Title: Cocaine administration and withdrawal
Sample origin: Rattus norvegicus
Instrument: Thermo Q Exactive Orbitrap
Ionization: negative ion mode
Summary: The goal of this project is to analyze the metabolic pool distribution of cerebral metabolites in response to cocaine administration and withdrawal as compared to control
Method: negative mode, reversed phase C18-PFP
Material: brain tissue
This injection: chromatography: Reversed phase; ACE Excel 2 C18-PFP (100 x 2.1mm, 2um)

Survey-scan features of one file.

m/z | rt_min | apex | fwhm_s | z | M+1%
129.0 | 0.59 | 2.0e5 | 3 | 1 | 8
259.0 | 0.59 | 1.7e5 | 3 | - | -
356.9 | 0.59 | 1.7e5 | 2 | - | -
133.0 | 0.59 | 1.4e5 | 2 | 1 | 8
147.0 | 0.60 | 1.7e6 | 3 | 1 | 6
96.9 | 0.60 | 1.1e6 | 2 | 1 | 1
292.9 | 0.60 | 7.2e5 | 2 | - | -
171.0 | 0.60 | 5.8e5 | 3 | 1 | 5
269.0 | 0.60 | 5.2e5 | 2 | 1 | 7
366.8 | 0.60 | 5.2e5 | 2 | 1 | 4
390.7 | 0.60 | 3.0e5 | 2 | - | -
343.0 | 0.60 | 1.3e5 | 2 | 1 | 9
454.8 | 0.60 | 1.2e5 | 2 | - | -
464.6 | 0.60 | 1.2e5 | 2 | 1 | 5
245.0 | 0.60 | 1.1e5 | 3 | - | -
488.7 | 0.60 | 1.1e5 | 2 | - | -
495.7 | 0.60 | 9.2e4 | 2 | 1 | 22
117.0 | 0.60 | 8.6e4 | 3 | - | -
440.7 | 0.60 | 7.4e4 | 2 | - | -
101.0 | 0.60 | 7.3e4 | 2 | - | -
103.0 | 0.60 | 6.3e4 | 3 | - | -
472.0 | 0.60 | 5.7e4 | 2 | 1 | 11
528.7 | 0.60 | 4.6e4 | 2 | - | -
562.5 | 0.60 | 4.6e4 | 2 | - | -
300.1 | 0.60 | 2.4e5 | 2 | 1 | 11
397.9 | 0.60 | 1.8e5 | 2 | 1 | 40
145.0 | 0.60 | 1.7e5 | 2 | - | -
174.1 | 0.60 | 7.4e4 | 2 | 1 | 21
161.1 | 0.60 | 6.3e4 | 2 | - | -
531.7 | 0.60 | 5.6e4 | 1 | - | -
387.0 | 0.60 | 4.5e4 | 3 | 1 | 42
177.0 | 0.60 | 4.4e4 | 2 | - | -
430.9 | 0.61 | 1.3e5 | 3 | - | -
504.9 | 0.61 | 5.7e4 | 2 | - | -
188.1 | 0.61 | 4.6e4 | 2 | - | -
244.0 | 0.62 | 5.5e5 | 2 | - | -
238.0 | 0.62 | 1.2e5 | 2 | - | -
289.2 | 0.62 | 7.3e4 | 3 | - | -
355.9 | 0.62 | 6.0e4 | 2 | - | -
336.0 | 0.62 | 4.9e4 | 2 | - | -
146.0 | 0.62 | 4.0e6 | 2 | - | -
333.1 | 0.62 | 3.1e6 | 2 | 1 | 9
258.1 | 0.62 | 3.3e5 | 2 | - | -
102.1 | 0.62 | 2.1e5 | 2 | - | -
140.1 | 0.62 | 1.8e5 | 2 | - | -
132.1 | 0.62 | 1.5e5 | 2 | - | -
128.0 | 0.62 | 1.4e5 | 2 | - | -
287.0 | 0.62 | 1.2e5 | 2 | - | -
469.9 | 0.62 | 8.8e4 | 2 | - | -
475.9 | 0.62 | 8.1e4 | 2 | 1 | 33
426.9 | 0.62 | 6.3e4 | 2 | 1 | 16
241.1 | 0.62 | 4.7e4 | 2 | - | -
193.0 | 0.62 | 4.7e4 | 2 | - | -
281.1 | 0.62 | 4.2e4 | 2 | - | -
328.9 | 0.63 | 1.4e5 | 2 | - | -
308.1 | 0.63 | 1.0e5 | 3 | - | -
565.1 | 0.63 | 9.0e4 | 2 | - | -
218.1 | 0.63 | 7.2e4 | 2 | 1 | 18
195.0 | 0.63 | 2.0e6 | 2 | 1 | 6
165.1 | 0.63 | 2.5e5 | 2 | 1 | 7
390.9 | 0.63 | 2.0e5 | 2 | - | -
315.1 | 0.63 | 9.3e4 | 2 | - | -
135.0 | 0.64 | 1.8e5 | 2 | - | -
168.1 | 0.64 | 8.1e4 | 2 | - | -
104.0 | 0.65 | 1.7e5 | 2 | - | -
606.0 | 0.65 | 9.9e4 | 2 | 1 | 34
236.1 | 0.65 | 7.2e4 | 2 | - | -
208.0 | 0.65 | 5.0e4 | 2 | - | -
291.9 | 0.65 | 4.8e4 | 3 | - | -
124.0 | 0.65 | 4.7e5 | 4 | 1 | 7
245.0 | 0.65 | 2.0e5 | 2 | 1 | 20
302.7 | 0.65 | 1.0e5 | 2 | - | -
336.0 | 0.65 | 7.0e4 | 2 | - | -
267.0 | 0.65 | 5.8e4 | 4 | - | -
361.0 | 0.65 | 5.1e4 | 5 | - | -
472.7 | 0.65 | 4.6e4 | 2 | 1 | 45
229.0 | 0.65 | 4.4e4 | 2 | - | -
557.8 | 0.65 | 4.4e4 | 2 | 1 | 43
628.0 | 0.65 | 4.3e4 | 2 | 1 | 53
959.8 | 0.65 | 4.3e4 | 3 | 1 | 75
89.0 | 0.66 | 1.3e6 | 2 | 1 | 4
214.1 | 0.66 | 8.4e5 | 2 | 1 | 9
88.0 | 0.66 | 3.7e5 | 2 | - | -
145.0 | 0.66 | 3.7e5 | 2 | - | -
291.0 | 0.66 | 7.6e4 | 2 | - | -
311.1 | 0.66 | 6.6e4 | 2 | - | -
313.9 | 0.66 | 6.5e4 | 2 | - | -
260.9 | 0.66 | 5.8e4 | 4 | - | -
831.3 | 0.66 | 4.5e4 | 2 | - | -
283.0 | 0.66 | 4.4e4 | 3 | - | -
118.0 | 0.67 | 6.2e5 | 2 | - | -
393.9 | 0.67 | 1.3e5 | 2 | 1 | 36
269.0 | 0.67 | 9.0e4 | 3 | - | -
400.9 | 0.67 | 8.9e4 | 2 | 1 | 36
304.1 | 0.67 | 8.3e4 | 3 | - | -
275.1 | 0.67 | 7.3e4 | 3 | - | -
188.0 | 0.67 | 6.0e4 | 3 | - | -
276.2 | 0.67 | 5.2e4 | 2 | - | -
298.1 | 0.67 | 3.7e5 | 2 | 1 | 17
305.1 | 0.67 | 3.0e5 | 2 | 1 | 18
318.1 | 0.67 | 1.3e5 | 3 | 1 | 22
431.9 | 0.67 | 4.6e4 | 3 | - | -
284.2 | 0.67 | 4.2e4 | 2 | - | -
179.0 | 0.68 | 2.4e6 | 2 | 1 | 7
185.1 | 0.68 | 3.7e5 | 2 | - | -
325.1 | 0.68 | 2.5e5 | 2 | 1 | 16
332.2 | 0.68 | 2.0e5 | 3 | - | -
161.0 | 0.68 | 1.8e5 | 4 | 1 | 9
184.1 | 0.68 | 1.1e5 | 2 | - | -
268.1 | 0.68 | 1.1e5 | 2 | - | -
286.1 | 0.68 | 9.9e4 | 2 | - | -
435.9 | 0.68 | 8.8e4 | 2 | 1 | 46
143.0 | 0.68 | 8.7e4 | 2 | - | -
225.1 | 0.68 | 8.6e4 | 2 | 1 | 22
232.1 | 0.68 | 8.2e4 | 2 | 1 | 23
278.9 | 0.68 | 7.5e4 | 2 | - | -
388.1 | 0.68 | 7.4e4 | 2 | - | -
117.1 | 0.68 | 7.3e4 | 4 | - | -
402.9 | 0.68 | 5.2e4 | 3 | - | -
270.1 | 0.68 | 5.1e4 | 2 | - | -
411.1 | 0.68 | 5.1e4 | 2 | - | -
186.1 | 0.69 | 9.2e5 | 2 | 1 | 10
366.0 | 0.69 | 5.4e5 | 2 | 1 | 18
359.0 | 0.69 | 3.4e5 | 2 | 1 | 30
373.1 | 0.69 | 2.1e5 | 2 | 1 | 22
119.1 | 0.69 | 1.9e5 | 3 | 1 | 8
365.1 | 0.69 | 1.3e5 | 2 | - | -
101.0 | 0.69 | 1.3e5 | 3 | - | -
113.0 | 0.69 | 1.2e5 | 2 | - | -
404.0 | 0.69 | 8.2e4 | 2 | - | -
372.0 | 0.69 | 8.1e4 | 2 | - | -
397.0 | 0.69 | 7.8e4 | 2 | - | -
331.3 | 0.69 | 6.4e4 | 3 | - | -
381.0 | 0.69 | 6.4e4 | 2 | - | -
149.0 | 0.69 | 6.0e4 | 2 | - | -
280.1 | 0.69 | 5.1e4 | 2 | - | -
105.1 | 0.69 | 4.6e4 | 3 | - | -
93.1 | 0.69 | 4.2e4 | 2 | - | -
344.0 | 0.69 | 4.9e5 | 2 | 1 | 15
350.6 | 0.69 | 1.2e5 | 2 | - | -
250.1 | 0.69 | 5.8e4 | 2 | - | -
262.9 | 0.69 | 5.7e4 | 3 | - | -
222.1 | 0.69 | 5.3e4 | 2 | 1 | 24
228.1 | 0.69 | 4.4e4 | 1 | - | -
164.1 | 0.70 | 4.1e5 | 2 | 1 | 12
351.2 | 0.70 | 2.7e5 | 2 | 1 | 23
308.1 | 0.70 | 2.4e5 | 2 | - | -
87.0 | 0.70 | 1.5e5 | 2 | - | -
315.1 | 0.70 | 1.5e5 | 2 | - | -
353.2 | 0.70 | 1.1e5 | 2 | 1 | 24
155.0 | 0.71 | 4.9e5 | 1 | - | -
173.1 | 0.71 | 4.5e5 | 2 | 1 | 9
128.0 | 0.71 | 4.0e5 | 1 | - | -
376.1 | 0.71 | 1.6e5 | 2 | 1 | 20
347.1 | 0.71 | 8.7e4 | 2 | 1 | 24
385.2 | 0.71 | 4.8e4 | 2 | - | -
676.5 | 0.71 | 7.0e4 | 2 | - | -
357.1 | 0.71 | 5.4e4 | 2 | - | -
167.0 | 0.72 | 4.7e6 | 2 | 1 | 7
335.0 | 0.72 | 2.0e6 | 2 | 1 | 13
515.1 | 0.72 | 8.9e4 | 4 | - | -
670.4 | 0.72 | 7.7e4 | 2 | 1 | 35
91.0 | 0.73 | 2.7e6 | 2 | 1 | 4
135.0 | 0.73 | 6.6e5 | 2 | 1 | 5
154.0 | 0.73 | 6.1e5 | 3 | - | -
183.0 | 0.73 | 1.3e5 | 2 | - | -
321.9 | 0.73 | 9.7e4 | 2 | - | -
779.8 | 0.73 | 5.2e4 | 2 | 1 | 44
773.7 | 0.73 | 4.6e4 | 2 | 1 | 49
509.0 | 0.74 | 3.3e5 | 2 | 1 | 22
612.0 | 0.74 | 1.1e5 | 2 | 1 | 28
953.9 | 0.74 | 7.1e4 | 2 | 1 | 31
437.9 | 0.74 | 5.3e4 | 2 | - | -
598.9 | 0.74 | 4.2e4 | 2 | 1 | 37
496.1 | 0.75 | 1.8e5 | 2 | 1 | 25
683.0 | 0.75 | 1.7e5 | 2 | 1 | 30
207.8 | 0.75 | 6.2e4 | 3 | - | -
323.1 | 0.75 | 5.6e4 | 2 | - | -
786.0 | 0.75 | 5.5e4 | 2 | 1 | 47
715.1 | 0.75 | 5.0e4 | 1 | 1 | 39
386.9 | 0.75 | 4.5e4 | 3 | - | -
114.0 | 0.75 | 6.2e5 | 2 | 1 | 9
341.0 | 0.75 | 5.5e5 | 3 | 1 | 13
221.1 | 0.75 | 4.9e4 | 3 | - | -
375.0 | 0.76 | 1.4e5 | 3 | - | -
166.0 | 0.77 | 7.3e4 | 2 | - | -
362.1 | 0.77 | 4.4e4 | 2 | 1 | 18
347.1 | 0.77 | 8.0e4 | 2 | 1 | 11
158.0 | 0.77 | 7.2e4 | 2 | 1 | 19
174.1 | 0.78 | 4.8e4 | 3 | 1 | 9
316.2 | 0.80 | 5.6e4 | 3 | 1 | 13
507.0 | 0.80 | 1.9e5 | 2 | 1 | 15
408.0 | 0.80 | 6.4e4 | 2 | 1 | 17
299.0 | 0.80 | 4.8e4 | 2 | 1 | 23
253.1 | 0.81 | 1.4e6 | 2 | 1 | 9
427.0 | 0.81 | 1.5e5 | 2 | 1 | 17
173.1 | 0.82 | 1.8e5 | 2 | - | -
677.1 | 0.83 | 1.0e5 | 2 | 1 | 33
503.1 | 0.84 | 8.3e5 | 4 | 1 | 21
548.9 | 0.85 | 4.3e4 | 4 | 1 | 22
389.1 | 0.86 | 1.6e5 | 2 | 1 | 21
197.1 | 0.87 | 5.8e4 | 2 | 1 | 10
196.1 | 0.87 | 4.8e4 | 2 | - | -
116.0 | 0.88 | 6.5e5 | 2 | 1 | 6
222.0 | 0.89 | 5.9e4 | 2 | 1 | 13
179.0 | 0.89 | 1.7e5 | 2 | 1 | 9
304.0 | 0.92 | 1.6e5 | 3 | 1 | 13
151.0 | 0.93 | 4.8e5 | 2 | 1 | 7
235.1 | 0.93 | 6.5e4 | 2 | - | -
817.1 | 0.93 | 6.1e4 | 2 | 1 | 34
665.1 | 0.94 | 6.1e5 | 2 | 1 | 25
382.2 | 0.94 | 2.2e5 | 2 | 1 | 15
415.2 | 0.97 | 1.3e5 | 4 | 1 | 17
196.0 | 0.98 | 9.9e4 | 2 | - | -
190.1 | 0.99 | 4.5e4 | 2 | 1 | 9
665.1 | 1.01 | 4.8e5 | 2 | 1 | 25
283.1 | 1.01 | 7.4e4 | 2 | 1 | 16
201.1 | 1.02 | 4.5e4 | 6 | 1 | 13
305.0 | 1.03 | 1.0e5 | 2 | 1 | 13
181.0 | 1.05 | 1.4e5 | 2 | 1 | 8
243.1 | 1.05 | 8.2e4 | 3 | 1 | 10
363.0 | 1.05 | 6.3e4 | 2 | 1 | 13
111.0 | 1.05 | 5.5e4 | 2 | - | -
192.0 | 1.07 | 1.1e5 | 2 | 1 | 11
151.0 | 1.08 | 6.0e5 | 2 | 1 | 9
148.0 | 1.10 | 1.5e5 | 3 | 1 | 8
979.1 | 1.10 | 1.1e5 | 2 | 1 | 42
349.2 | 1.10 | 9.4e4 | 2 | 1 | 17
976.0 | 1.10 | 4.8e4 | 2 | 1 | 53
397.1 | 1.10 | 4.8e4 | 2 | 1 | 24
357.1 | 1.11 | 4.7e4 | 3 | 1 | 15
755.1 | 1.14 | 7.9e4 | 2 | 1 | 29
122.0 | 1.14 | 7.2e4 | 2 | 1 | 7
827.1 | 1.15 | 1.1e6 | 3 | 1 | 29
183.0 | 1.15 | 1.2e5 | 4 | 1 | 13
165.0 | 1.15 | 4.9e4 | 5 | - | -
299.1 | 1.18 | 5.1e4 | 2 | 1 | 16
346.1 | 1.20 | 8.6e4 | 2 | 1 | 15
168.0 | 1.25 | 9.2e4 | 2 | 1 | 11
135.0 | 1.25 | 6.2e4 | 3 | 1 | 7
989.1 | 1.30 | 1.2e6 | 4 | 1 | 36
223.0 | 1.31 | 1.1e5 | 2 | 1 | 12
242.1 | 1.32 | 1.8e5 | 2 | - | -
818.2 | 1.38 | 2.2e5 | 2 | - | -
737.4 | 1.38 | 1.7e5 | 3 | 1 | 14
236.0 | 1.38 | 8.9e4 | 2 | 1 | 13
329.1 | 1.38 | 5.2e4 | 2 | 1 | 22
130.0 | 1.39 | 7.8e5 | 2 | 1 | 8
899.4 | 1.39 | 3.0e5 | 2 | 1 | 25
819.0 | 1.39 | 2.6e5 | 2 | 1 | 6
344.2 | 1.39 | 4.4e4 | 2 | 1 | 19
278.1 | 1.41 | 2.9e5 | 2 | 1 | 12
980.5 | 1.41 | 2.8e5 | 2 | 1 | 34
557.0 | 1.41 | 1.5e5 | 2 | 1 | 20
318.0 | 1.41 | 1.2e5 | 2 | 1 | 13
521.9 | 1.42 | 2.0e5 | 2 | 1 | 22
260.1 | 1.42 | 4.7e4 | 2 | - | -
438.0 | 1.43 | 6.1e4 | 2 | - | -
243.0 | 1.43 | 1.5e6 | 2 | 1 | 11
486.9 | 1.43 | 6.4e5 | 2 | 1 | 20
111.0 | 1.43 | 4.2e5 | 2 | - | -
393.1 | 1.43 | 9.4e4 | 2 | 1 | 12
344.1 | 1.43 | 9.0e4 | 2 | 1 | 15
587.9 | 1.43 | 8.7e4 | 2 | 1 | 23
289.0 | 1.43 | 4.7e4 | 2 | 1 | 24
386.2 | 1.43 | 4.1e4 | 2 | 1 | 19
133.1 | 1.44 | 8.2e5 | 2 | 1 | 8
377.0 | 1.44 | 7.7e4 | 2 | 1 | 23
130.0 | 1.45 | 1.3e6 | 2 | 1 | 8
374.1 | 1.45 | 1.1e5 | 2 | 1 | 20
423.0 | 1.45 | 9.8e4 | 1 | 1 | 36
179.0 | 1.45 | 9.1e4 | 2 | 1 | 13
462.0 | 1.45 | 8.7e4 | 2 | 1 | 30
218.1 | 1.46 | 1.9e6 | 2 | 1 | 11
437.0 | 1.46 | 5.3e5 | 2 | 1 | 17
310.1 | 1.46 | 4.4e4 | 2 | 1 | 15
257.1 | 1.47 | 5.7e4 | 2 | 1 | 12
232.0 | 1.47 | 5.6e4 | 2 | 1 | 10
204.0 | 1.48 | 8.7e4 | 2 | 1 | 14
501.2 | 1.48 | 6.3e4 | 2 | 1 | 24
384.1 | 1.49 | 8.2e4 | 2 | 1 | 20
247.1 | 1.50 | 9.9e4 | 2 | 1 | 12
443.2 | 1.51 | 2.5e5 | 2 | 1 | 25
283.1 | 1.52 | 6.6e4 | 2 | 1 | 12
314.2 | 1.53 | 7.3e4 | 2 | 1 | 18
216.0 | 1.54 | 5.0e4 | 2 | 1 | 10
405.1 | 1.55 | 2.5e5 | 2 | 1 | 16
811.1 | 1.55 | 4.5e4 | 2 | 1 | 31
673.1 | 1.56 | 1.4e5 | 1 | 1 | 31
267.1 | 1.57 | 2.9e6 | 2 | 1 | 13
535.0 | 1.57 | 4.6e5 | 2 | 1 | 28
802.8 | 1.57 | 3.1e5 | 2 | 1 | 29
275.2 | 1.57 | 1.8e5 | 2 | 1 | 12
135.0 | 1.57 | 4.2e4 | 2 | 1 | 9
429.1 | 1.59 | 9.0e4 | 2 | 1 | 21
697.1 | 1.59 | 5.0e4 | 1 | 1 | 33
380.2 | 1.60 | 1.6e5 | 2 | 1 | 19
283.1 | 1.60 | 1.4e5 | 3 | - | -
284.1 | 1.61 | 5.4e4 | 2 | 1 | 14
282.1 | 1.62 | 9.6e5 | 2 | - | -
412.1 | 1.62 | 1.1e5 | 2 | 1 | 21
170.0 | 1.62 | 1.1e5 | 2 | - | -
565.1 | 1.62 | 9.2e4 | 2 | 1 | 24
848.0 | 1.62 | 6.5e4 | 3 | 1 | 40
203.0 | 1.63 | 8.3e4 | 2 | 1 | 14
259.2 | 1.63 | 4.3e4 | 2 | 1 | 14
344.0 | 1.67 | 9.2e4 | 2 | 1 | 19
210.1 | 1.68 | 1.0e5 | 2 | 1 | 11
274.2 | 1.68 | 7.9e4 | 2 | 1 | 15
933.4 | 1.70 | 7.1e4 | 2 | 1 | 45
176.0 | 1.70 | 5.5e4 | 3 | 1 | 12
369.2 | 1.72 | 2.0e5 | 2 | 1 | 19
314.1 | 1.72 | 6.4e4 | 3 | 1 | 21
238.1 | 1.73 | 7.1e4 | 2 | 1 | 17
257.1 | 1.74 | 4.6e4 | 2 | - | -
410.1 | 1.75 | 6.5e4 | 3 | 1 | 21
416.2 | 1.77 | 1.1e5 | 2 | 1 | 19
279.1 | 1.77 | 7.5e4 | 2 | 1 | 24
426.1 | 1.78 | 7.1e4 | 2 | 1 | 26
252.1 | 1.79 | 4.3e4 | 2 | 1 | 20
257.1 | 1.80 | 4.2e4 | 2 | - | -
369.2 | 1.81 | 2.6e5 | 2 | 1 | 19
661.9 | 1.81 | 4.5e4 | 2 | 1 | 30
585.0 | 1.82 | 6.0e5 | 2 | 1 | 23
292.1 | 1.82 | 5.2e5 | 2 | 1 | 15
207.1 | 1.82 | 1.4e5 | 2 | - | -
281.2 | 1.83 | 6.3e4 | 2 | 1 | 17
233.0 | 1.84 | 4.8e5 | 2 | 1 | 10
243.1 | 1.85 | 4.6e4 | 2 | 1 | 16
296.1 | 1.86 | 1.3e5 | 2 | 1 | 16
364.2 | 1.86 | 7.1e4 | 2 | 1 | 18
411.2 | 1.89 | 5.4e4 | 2 | 1 | 21
453.2 | 1.90 | 4.9e4 | 2 | 1 | 29
249.1 | 1.93 | 6.1e4 | 2 | 1 | 15
218.1 | 1.93 | 4.5e4 | 2 | - | -
172.1 | 1.93 | 9.2e5 | 2 | 1 | 10
171.2 | 1.93 | 9.0e4 | 2 | - | -
188.1 | 1.94 | 1.6e5 | 2 | 1 | 10
549.2 | 1.94 | 8.2e4 | 2 | 1 | 30
369.2 | 1.95 | 4.6e4 | 3 | 1 | 22
368.2 | 1.96 | 5.2e4 | 2 | - | -
164.0 | 1.96 | 1.3e6 | 2 | 1 | 9
274.1 | 1.96 | 9.8e5 | 2 | 1 | 12
434.0 | 1.96 | 6.8e4 | 2 | 1 | 20
328.8 | 1.96 | 5.0e4 | 2 | 1 | 20
217.0 | 1.97 | 1.4e5 | 2 | - | -
222.0 | 1.99 | 9.2e4 | 2 | 1 | 11
304.1 | 1.99 | 5.0e4 | 2 | 1 | 15
694.7 | 2.02 | 4.2e4 | 1 | 1 | 25
345.1 | 2.03 | 1.3e5 | 2 | 1 | 13
416.1 | 2.05 | 5.7e4 | 2 | 1 | 22
313.1 | 2.05 | 4.5e4 | 2 | 1 | 24
258.0 | 2.07 | 3.0e5 | 2 | 1 | 13
518.3 | 2.07 | 2.7e5 | 2 | 1 | 24
173.0 | 2.07 | 2.1e5 | 2 | 1 | 9
235.1 | 2.07 | 1.4e5 | 2 | 1 | 11
692.1 | 2.07 | 4.2e4 | 2 | 1 | 33
188.0 | 2.12 | 7.4e5 | 2 | 1 | 12
326.1 | 2.12 | 2.1e5 | 2 | 1 | 15
514.9 | 2.12 | 1.2e5 | 2 | 1 | 26
144.0 | 2.12 | 9.6e4 | 2 | 1 | 12
376.8 | 2.12 | 8.1e4 | 2 | 1 | 21
165.1 | 2.12 | 4.5e4 | 2 | 1 | 10
212.0 | 2.13 | 6.5e4 | 2 | 1 | 16
518.3 | 2.15 | 7.3e4 | 2 | 1 | 32
682.9 | 2.15 | 1.3e5 | 2 | 1 | 37
875.0 | 2.15 | 5.6e4 | 2 | 1 | 43
356.1 | 2.16 | 2.5e6 | 2 | 1 | 17
712.9 | 2.16 | 1.3e6 | 2 | 1 | 35
712.3 | 2.16 | 3.5e5 | 2 | - | -
194.1 | 2.16 | 4.9e4 | 2 | 1 | 19
395.2 | 2.17 | 5.0e4 | 2 | 1 | 33
751.9 | 2.17 | 4.5e4 | 2 | 1 | 35
208.1 | 2.18 | 3.2e6 | 2 | 1 | 12
417.1 | 2.18 | 7.9e5 | 2 | 1 | 29
564.9 | 2.18 | 6.7e5 | 2 | 1 | 22
416.3 | 2.18 | 2.2e5 | 2 | - | -
564.0 | 2.18 | 1.3e5 | 3 | - | -
722.0 | 2.18 | 1.3e5 | 2 | 1 | 33
561.0 | 2.18 | 1.1e5 | 2 | 1 | 19
648.4 | 2.18 | 7.6e4 | 2 | 1 | 42
365.1 | 2.18 | 4.2e5 | 2 | 1 | 22
207.2 | 2.18 | 3.4e5 | 2 | - | -
573.9 | 2.18 | 1.6e5 | 2 | 1 | 36
439.3 | 2.18 | 5.1e4 | 2 | 1 | 33
573.0 | 2.18 | 4.5e4 | 2 | - | -
412.1 | 2.19 | 3.0e5 | 1 | 1 | 38
272.1 | 2.19 | 1.5e5 | 2 | 1 | 19
549.2 | 2.19 | 9.8e4 | 1 | 1 | 25
500.4 | 2.19 | 6.5e4 | 1 | 1 | 36
568.9 | 2.20 | 1.0e5 | 2 | 1 | 55
411.1 | 2.20 | 7.1e4 | 2 | - | -
551.3 | 2.20 | 5.5e4 | 2 | 1 | 36
340.0 | 2.20 | 4.8e4 | 2 | 1 | 16
638.3 | 2.20 | 4.3e4 | 2 | - | -
203.1 | 2.20 | 2.7e6 | 2 | 1 | 18
407.1 | 2.20 | 8.5e5 | 2 | 1 | 25
544.1 | 2.20 | 2.3e5 | 2 | 1 | 35
633.3 | 2.20 | 1.3e5 | 2 | 1 | 46
427.2 | 2.20 | 9.7e4 | 2 | 1 | 24
